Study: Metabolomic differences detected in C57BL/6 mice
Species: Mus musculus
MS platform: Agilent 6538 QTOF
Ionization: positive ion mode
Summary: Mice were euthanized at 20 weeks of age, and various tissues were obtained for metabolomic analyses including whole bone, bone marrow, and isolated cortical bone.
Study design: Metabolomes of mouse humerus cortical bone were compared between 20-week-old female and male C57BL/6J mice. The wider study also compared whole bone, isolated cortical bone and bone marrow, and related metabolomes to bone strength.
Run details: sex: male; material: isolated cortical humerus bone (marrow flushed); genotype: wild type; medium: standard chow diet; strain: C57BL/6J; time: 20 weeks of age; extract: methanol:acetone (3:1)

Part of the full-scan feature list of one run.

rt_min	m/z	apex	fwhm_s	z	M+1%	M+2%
4.11	311.898	5.8e3	15	-	-	-
4.11	154.056	5.5e3	11	-	-	-
4.11	327.877	5.4e3	22	-	-	-
4.11	406.881	4.8e3	11	-	-	-
4.11	511.209	4.7e3	12	-	-	-
4.11	384.967	4.6e3	12	-	-	-
4.11	481.940	4.2e3	7	-	-	-
4.11	511.893	3.9e3	8	-	-	-
4.11	642.918	3.5e3	5	-	-	-
4.11	163.975	3.5e3	5	-	-	-
4.11	484.899	3.1e3	23	-	-	-
4.11	408.882	2.8e3	8	-	-	-
4.11	553.881	2.6e3	8	-	-	-
4.11	144.977	2.4e3	25	-	-	-
4.11	474.874	2.1e3	11	-	-	-
4.11	406.993	2.0e3	11	-	-	-
4.11	526.880	1.8e3	8	-	-	-
4.11	531.954	1.7e3	5	-	-	-
4.11	402.934	1.7e3	5	-	-	-
4.11	941.744	1.5e3	16	-	-	-
4.11	217.103	1.5e3	11	-	-	-
4.11	888.754	1.4e3	11	-	-	-
4.13	400.939	9.0e3	11	-	-	-
4.13	340.176	7.9e3	10	2	50	-
4.13	672.428	6.8e3	14	2	76	-
4.13	416.910	6.7e3	12	-	-	-
4.13	689.901	5.8e3	15	2	52	-
4.13	350.920	5.8e3	11	-	-	-
4.13	632.362	4.7e3	11	2	80	-
4.13	468.920	3.5e3	11	-	-	-
4.13	547.930	3.2e3	8	-	-	-
4.13	677.932	3.0e3	7	2	80	-
4.13	237.971	2.6e3	23	-	-	-
4.13	722.392	2.4e3	11	-	-	-
4.13	536.906	2.2e3	10	-	-	-
4.13	422.861	2.0e3	8	-	-	-
4.13	447.879	1.9e3	25	-	-	-
4.13	324.234	1.8e3	22	-	-	-
4.13	683.903	1.8e3	7	-	-	-
4.13	841.802	1.5e3	5	-	-	-
4.13	968.749	1.3e3	10	-	-	-
4.13	958.722	1.2e3	8	-	-	-
4.16	168.151	3.2e3	20	-	-	-
4.16	198.125	2.9e3	10	-	-	-
4.16	714.404	2.9e3	12	2	81	-
4.16	741.322	2.6e3	10	-	-	-
4.16	329.870	2.5e3	23	-	-	-
4.16	678.837	2.3e3	8	-	-	-
4.16	323.928	2.0e3	20	-	-	-
4.16	898.768	1.7e3	23	-	-	-
4.16	915.746	1.6e3	20	-	-	-
4.18	305.957	6.2e3	26	-	-	-
4.18	647.361	5.6e3	14	2	68	-
4.18	708.958	4.6e3	11	2	45	-
4.18	655.848	3.6e3	25	-	-	-
4.18	677.352	3.1e3	11	-	-	-
4.18	599.259	2.8e3	10	-	-	-
4.18	641.851	2.5e3	10	-	-	-
4.18	1257.714	2.1e3	10	1	62	-
4.18	674.883	1.7e3	14	-	-	-
4.18	904.722	1.6e3	11	-	-	-
4.18	955.743	1.5e3	10	-	-	-
4.20	111.088	6.4e3	59	-	-	-
4.20	637.875	3.0e3	10	-	-	-
4.20	630.387	2.5e3	10	-	-	-
4.20	216.918	2.3e3	15	-	-	-
4.20	360.232	2.1e3	8	-	-	-
4.20	345.844	1.9e3	12	-	-	-
4.20	930.722	1.7e3	16	1	93	-
4.20	1009.737	1.4e3	15	-	-	-
4.23	638.367	5.4e3	12	2	79	-
4.23	713.326	3.0e3	7	-	-	-
4.23	250.862	2.6e3	12	-	-	-
4.23	745.826	1.9e3	16	-	-	-
4.23	706.478	1.8e3	8	-	-	-
4.23	877.718	1.8e3	14	-	-	-
4.23	987.683	1.5e3	11	-	-	-
4.23	1003.669	1.5e3	11	-	-	-
4.23	890.733	1.3e3	11	-	-	-
4.25	646.352	8.7e3	10	2	52	-
4.25	394.869	3.8e3	19	-	-	-
4.25	905.715	2.3e3	20	-	-	-
4.25	463.851	2.2e3	23	-	-	-
4.25	452.831	2.1e3	15	-	-	-
4.25	604.771	2.1e3	14	-	-	-
4.25	436.856	2.0e3	15	-	-	-
4.25	547.808	1.9e3	22	-	-	-
4.25	229.149	1.5e3	10	-	-	-
4.25	1041.695	1.4e3	7	-	-	-
4.25	831.788	1.3e3	12	-	-	-
4.27	703.431	6.1e3	7	-	-	-
4.27	708.458	4.9e3	12	-	-	-
4.27	727.983	3.5e3	14	2	77	-
4.27	410.840	3.0e3	15	-	-	-
4.27	525.891	2.9e3	22	-	-	-
4.27	348.169	2.5e3	16	-	-	-
4.27	750.430	2.4e3	11	2	94	-
4.27	468.800	2.2e3	12	-	-	-
4.27	520.815	2.1e3	16	-	-	-
4.27	672.762	1.9e3	15	-	-	-
4.27	782.724	1.8e3	14	-	-	-
4.27	530.839	1.8e3	15	-	-	-
4.27	759.422	1.8e3	8	-	-	-
4.27	914.740	1.6e3	12	-	-	-
4.27	536.785	1.6e3	11	-	-	-
4.27	1066.698	1.5e3	12	-	-	-
4.27	808.740	1.5e3	11	-	-	-
4.29	713.967	6.2e3	15	2	83	-
4.29	717.940	3.3e3	8	-	-	-
4.29	174.934	2.5e3	19	-	-	-
4.29	693.816	2.5e3	10	-	-	-
4.29	494.806	2.3e3	16	-	-	-
4.29	767.744	2.2e3	15	-	-	-
4.29	719.824	1.9e3	11	-	-	-
4.29	903.724	1.9e3	16	-	-	-
4.29	1083.674	1.7e3	14	-	-	-
4.29	861.748	1.5e3	8	-	-	-
4.29	662.733	1.5e3	8	-	-	-
4.32	144.133	2.7e3	12	-	-	-
4.32	819.756	2.4e3	18	-	-	-
4.32	163.147	2.3e3	18	-	-	-
4.32	705.970	2.2e3	20	-	-	-
4.32	515.858	2.2e3	22	-	-	-
4.32	835.732	2.2e3	16	-	-	-
4.32	615.794	2.1e3	20	-	-	-
4.32	426.818	2.1e3	15	-	-	-
4.32	863.416	1.8e3	8	-	-	-
4.32	851.713	1.7e3	14	-	-	-
4.32	878.715	1.6e3	8	-	-	-
4.32	872.758	1.5e3	16	-	-	-
4.32	1097.654	1.5e3	10	-	-	-
4.32	1034.736	1.5e3	11	1	83	-
4.32	1082.676	1.3e3	10	-	-	-
4.34	677.361	4.8e3	22	2	99	-
4.34	636.847	4.4e3	11	-	-	-
4.34	620.870	3.8e3	11	-	-	-
4.34	654.379	2.5e3	8	-	-	-
4.34	735.802	2.2e3	16	-	-	-
4.34	744.905	2.1e3	8	-	-	-
4.34	505.821	2.0e3	10	-	-	-
4.34	669.869	2.0e3	16	-	-	-
4.34	847.754	1.6e3	10	-	-	-
4.34	289.172	1.6e3	12	-	-	-
4.34	863.739	1.6e3	19	-	-	-
4.34	956.733	1.5e3	14	-	-	-
4.34	1175.664	1.3e3	10	-	-	-
4.34	1125.658	1.2e3	14	-	-	-
4.34	740.754	1.2e3	15	-	-	-
4.36	134.093	1.0e4	41	-	-	-
4.36	364.901	7.9e3	10	-	-	-
4.36	285.888	7.0e3	14	-	-	-
4.36	269.917	6.0e3	26	-	-	-
4.36	253.945	4.9e3	26	-	-	-
4.36	541.866	4.4e3	19	-	-	-
4.36	479.942	4.3e3	14	-	-	-
4.36	552.883	3.6e3	14	-	-	-
4.36	700.455	3.2e3	8	-	-	-
4.36	609.845	2.6e3	18	-	-	-
4.36	500.874	2.5e3	23	-	-	-
4.36	355.876	2.4e3	14	-	-	-
4.36	924.764	2.2e3	14	1	74	-
4.36	583.847	2.1e3	22	-	-	-
4.36	588.799	2.0e3	14	-	-	-
4.36	882.792	2.0e3	12	-	-	-
4.36	368.871	1.9e3	18	-	-	-
4.36	940.744	1.9e3	14	-	-	-
4.36	326.883	1.7e3	15	-	-	-
4.36	1109.677	1.7e3	8	-	-	-
4.36	887.745	1.7e3	19	-	-	-
4.36	715.855	1.7e3	7	-	-	-
4.36	966.749	1.7e3	7	-	-	-
4.36	998.709	1.6e3	15	-	-	-
4.36	290.843	1.6e3	11	-	-	-
4.36	992.750	1.6e3	14	-	-	-
4.36	889.743	1.5e3	22	-	-	-
4.36	1040.686	1.4e3	10	-	-	-
4.36	1023.725	1.4e3	15	-	-	-
4.38	662.366	9.1e3	12	2	83	-
4.38	362.189	8.5e3	11	-	-	-
4.38	353.877	7.7e3	18	-	-	-
4.38	208.147	6.2e3	29	-	-	-
4.38	124.920	5.6e3	19	-	-	-
4.38	370.175	5.2e3	8	-	-	-
4.38	362.685	4.0e3	7	-	-	-
4.38	473.874	4.0e3	20	-	-	-
4.38	131.959	3.8e3	20	-	-	-
4.38	751.774	3.2e3	15	-	-	-
4.38	168.151	3.1e3	19	-	-	-
4.38	339.900	3.0e3	22	-	-	-
4.38	673.899	3.0e3	15	2	76	-
4.38	667.810	2.8e3	22	-	-	-
4.38	432.889	2.7e3	23	-	-	-
4.38	366.896	2.7e3	23	-	-	-
4.38	693.807	2.6e3	7	-	-	-
4.38	785.344	2.6e3	7	-	-	-
4.38	845.763	2.6e3	20	-	-	-
4.38	568.861	2.5e3	26	-	-	-
4.38	777.770	2.5e3	14	-	-	-
4.38	546.815	2.4e3	15	-	-	-
4.38	683.785	2.3e3	23	-	-	-
